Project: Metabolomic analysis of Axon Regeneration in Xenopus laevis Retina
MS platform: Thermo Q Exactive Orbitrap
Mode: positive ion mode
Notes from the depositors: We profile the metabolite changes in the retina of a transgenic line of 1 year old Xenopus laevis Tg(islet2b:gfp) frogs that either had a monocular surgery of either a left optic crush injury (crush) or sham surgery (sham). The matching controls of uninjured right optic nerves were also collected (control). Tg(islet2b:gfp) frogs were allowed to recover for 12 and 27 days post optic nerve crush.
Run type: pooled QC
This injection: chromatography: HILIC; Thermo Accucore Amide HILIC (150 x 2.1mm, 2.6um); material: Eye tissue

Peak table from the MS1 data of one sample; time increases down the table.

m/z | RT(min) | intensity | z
334.2862 | 3.06 | 1.5e5 | -
430.3880 | 3.06 | 1.4e5 | -
244.2630 | 3.06 | 1.1e5 | -
286.2732 | 3.06 | 9.2e4 | -
203.1386 | 3.06 | 6.8e4 | -
200.9962 | 3.06 | 5.6e4 | -
115.0503 | 3.06 | 4.6e4 | -
233.1742 | 3.08 | 1.8e5 | -
229.2351 | 3.08 | 1.2e5 | -
274.2734 | 3.08 | 9.9e4 | -
278.2321 | 3.08 | 6.9e4 | -
183.1852 | 3.08 | 6.8e4 | -
327.2998 | 3.08 | 6.3e4 | -
192.1226 | 3.08 | 5.8e4 | -
76.0762 | 3.08 | 5.2e4 | -
778.5365 | 3.12 | 4.3e5 | -
554.2864 | 3.12 | 2.0e5 | -
635.3654 | 3.12 | 1.2e5 | -
304.2475 | 3.12 | 9.8e4 | -
408.2439 | 3.12 | 8.7e4 | -
536.3639 | 3.12 | 8.4e4 | -
178.1587 | 3.12 | 6.6e4 | -
118.0652 | 3.12 | 4.6e4 | -
121.0760 | 3.12 | 4.0e4 | -
134.0810 | 3.14 | 1.3e5 | -
151.0962 | 3.14 | 1.2e5 | -
528.2708 | 3.14 | 1.1e5 | -
119.1445 | 3.14 | 6.8e4 | -
90.0554 | 3.14 | 5.2e4 | -
139.1227 | 3.16 | 3.9e5 | -
784.5844 | 3.16 | 3.3e5 | -
349.2128 | 3.16 | 3.1e5 | -
95.0597 | 3.16 | 2.9e5 | -
756.5523 | 3.16 | 2.9e5 | 1
250.1040 | 3.16 | 1.8e5 | -
167.0753 | 3.16 | 1.5e5 | -
420.3308 | 3.16 | 1.2e5 | -
169.1696 | 3.16 | 1.1e5 | -
97.6171 | 3.16 | 8.9e4 | -
208.1539 | 3.16 | 6.4e4 | -
279.1305 | 3.16 | 5.2e4 | -
150.0910 | 3.16 | 4.5e4 | -
95.0243 | 3.18 | 5.8e5 | -
786.5993 | 3.18 | 5.7e5 | 1
704.5210 | 3.18 | 2.3e5 | -
152.1279 | 3.18 | 4.8e4 | -
79.0296 | 3.21 | 1.7e5 | -
110.0714 | 3.21 | 5.1e4 | -
170.1172 | 3.21 | 4.2e4 | -
906.5985 | 3.23 | 4.6e5 | 1
855.5709 | 3.23 | 3.8e5 | -
115.0696 | 3.23 | 9.6e4 | -
827.5398 | 3.23 | 8.3e4 | -
97.7290 | 3.23 | 8.0e4 | -
164.1431 | 3.23 | 7.1e4 | -
772.4531 | 3.23 | 6.5e4 | -
692.3908 | 3.23 | 6.4e4 | -
317.3237 | 3.23 | 5.4e4 | -
812.4846 | 3.23 | 5.4e4 | -
110.0601 | 3.23 | 4.2e4 | -
142.1224 | 3.25 | 1.6e5 | -
87.0557 | 3.25 | 7.9e4 | -
818.6040 | 3.27 | 3.2e5 | 1
198.1273 | 3.27 | 1.1e5 | -
208.1692 | 3.27 | 9.7e4 | -
212.2004 | 3.27 | 8.7e4 | -
350.2052 | 3.27 | 7.3e4 | -
354.1478 | 3.27 | 7.1e4 | -
172.1692 | 3.27 | 6.0e4 | -
166.0514 | 3.27 | 4.9e4 | -
852.5516 | 3.29 | 5.6e5 | 1
778.5365 | 3.29 | 4.8e5 | -
89.6176 | 3.29 | 4.1e5 | -
830.5679 | 3.29 | 4.0e5 | 1
856.5841 | 3.29 | 3.3e5 | 1
908.6148 | 3.29 | 3.2e5 | 1
155.1539 | 3.29 | 2.8e5 | -
346.2215 | 3.29 | 2.6e5 | 1
828.5518 | 3.29 | 2.1e5 | 1
92.7321 | 3.29 | 2.0e5 | -
273.1883 | 3.29 | 1.8e5 | -
790.5727 | 3.29 | 1.6e5 | 1
826.5363 | 3.29 | 1.3e5 | -
794.6051 | 3.29 | 1.2e5 | 1
244.2266 | 3.29 | 1.2e5 | -
188.1641 | 3.29 | 1.2e5 | -
802.5362 | 3.29 | 1.1e5 | -
89.3937 | 3.29 | 1.1e5 | -
764.5573 | 3.29 | 1.0e5 | 1
92.8436 | 3.29 | 9.9e4 | -
92.5082 | 3.29 | 8.8e4 | -
189.1382 | 3.29 | 8.4e4 | -
228.1014 | 3.29 | 8.1e4 | -
371.3259 | 3.29 | 6.7e4 | -
97.8414 | 3.29 | 6.0e4 | -
792.5886 | 3.31 | 3.5e5 | 1
248.2213 | 3.31 | 3.4e5 | -
818.5680 | 3.31 | 1.2e5 | 1
820.5843 | 3.31 | 8.0e4 | 1
86.7270 | 3.31 | 6.6e4 | -
